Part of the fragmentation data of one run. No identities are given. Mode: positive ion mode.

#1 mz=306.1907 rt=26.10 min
m/z                 relative abundance
99.050              100
54.925              15
72.995              15
134.951             9
69.007              8
145.060             7
161.977             6
165.080             6
201.126             6
152.066             6
288.131             6
124.025             5
220.072             5
72.043              5
240.261             5
250.156             5
227.151             4
199.229             4
111.094             4
112.914             4
79.030              4
84.115              4
231.844             4

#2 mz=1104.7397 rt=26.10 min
m/z                 relative abundance
264.250             100
282.287             28
584.676             22
252.137             16
571.404             15
655.247             15
1086.843            13
597.648             12
600.581             11
136.923             11
84.920              11
281.981             11
612.497             10
253.844             10
733.431             10
629.638             9
737.737             9
762.718             9
147.191             9
430.865             9
615.431             8
1045.446            8
493.893             7
184.033             7
529.578             7
620.367             6
282.711             6
582.638             6
132.989             5
322.064             5
519.531             4

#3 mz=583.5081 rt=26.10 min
m/z                 relative abundance
547.516             100
311.298             39
237.146             6
285.229             5
97.028              5
111.138             5
135.142             4
83.022              4
121.086             4

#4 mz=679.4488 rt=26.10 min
m/z                 relative abundance
512.329             100
568.353             64
511.283             38
624.289             36
567.331             25
624.639             20
184.109             9
456.334             8
623.526             8
662.455             4
495.430             4

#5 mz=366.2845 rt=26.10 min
m/z                 relative abundance
56.966              100
58.917              79
101.084             73
268.277             48
349.413             39
156.945             37
97.052              35
266.272             32
83.038              25
284.200             24
98.960              23
276.921             23
148.972             22
138.117             22
88.081              21
94.995              21
133.037             20
282.155             20
116.952             20
310.315             18
217.122             17
141.897             17
338.143             17
69.000              16
289.306             16
203.125             15
222.979             15
348.350             15
320.133             13
215.205             12
126.838             12
73.985              12
102.086             11
66.880              11
71.018              11
331.372             11

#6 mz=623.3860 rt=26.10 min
m/z                 relative abundance
512.291             100
238.977             96
224.994             70
221.080             63
568.375             56
295.103             51
298.987             40
368.986             31
511.265             23
149.005             21
167.046             20
456.129             20
227.032             11
313.092             10
455.178             10
72.992              9
281.138             9
91.018              6
355.163             5

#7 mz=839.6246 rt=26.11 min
m/z                 relative abundance
183.953             100
86.109              25
658.630             22
782.427             21
184.947             17
657.404             14
557.316             10
186.018             8
323.934             7
823.498             7
479.327             7
146.880             6
535.302             5
492.786             5
118.947             5
151.997             5
556.277             5
363.236             5
658.028             5
498.338             4
736.541             4

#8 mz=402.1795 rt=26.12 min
m/z                 relative abundance
227.065             100
297.168             80
224.996             66
241.083             61
223.094             49
301.024             42
239.048             34
149.066             28
225.910             25
222.087             24
221.192             23
295.140             20
99.076              18
240.068             16
151.034             15
72.886              14
315.142             13
167.085             13
296.228             12
369.366             12
90.967              12
299.263             9
169.007             9
243.116             8
100.093             8
228.925             7
282.977             7
280.999             7
168.102             5
371.190             5
172.091             4
228.106             4
218.071             4

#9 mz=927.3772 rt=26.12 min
m/z                 relative abundance
137.089             100
116.979             12
597.256             10
359.101             6
104.916             6
325.372             5

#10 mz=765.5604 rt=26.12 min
m/z                 relative abundance
706.502             100
184.044             51
765.567             44
624.562             40
146.928             32
582.461             23
185.109             12
262.262             11
95.012              9
705.454             8
287.337             6
186.180             6
280.141             6
109.111             6
288.301             5
96.965              5
83.106              5
385.276             5
93.067              4
747.917             4

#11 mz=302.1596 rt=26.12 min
m/z                 relative abundance
99.032              100
123.080             12
54.984              10
141.010             9
162.940             8
81.107              8
56.949              7
256.146             6
113.053             4
242.057             4
162.099             4
155.008             4

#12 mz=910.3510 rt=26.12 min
m/z                 relative abundance
136.991             100
117.047             26
98.998              16

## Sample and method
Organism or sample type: Homo sapiens
Mass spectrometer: Orbitrap Eclipse
Preparation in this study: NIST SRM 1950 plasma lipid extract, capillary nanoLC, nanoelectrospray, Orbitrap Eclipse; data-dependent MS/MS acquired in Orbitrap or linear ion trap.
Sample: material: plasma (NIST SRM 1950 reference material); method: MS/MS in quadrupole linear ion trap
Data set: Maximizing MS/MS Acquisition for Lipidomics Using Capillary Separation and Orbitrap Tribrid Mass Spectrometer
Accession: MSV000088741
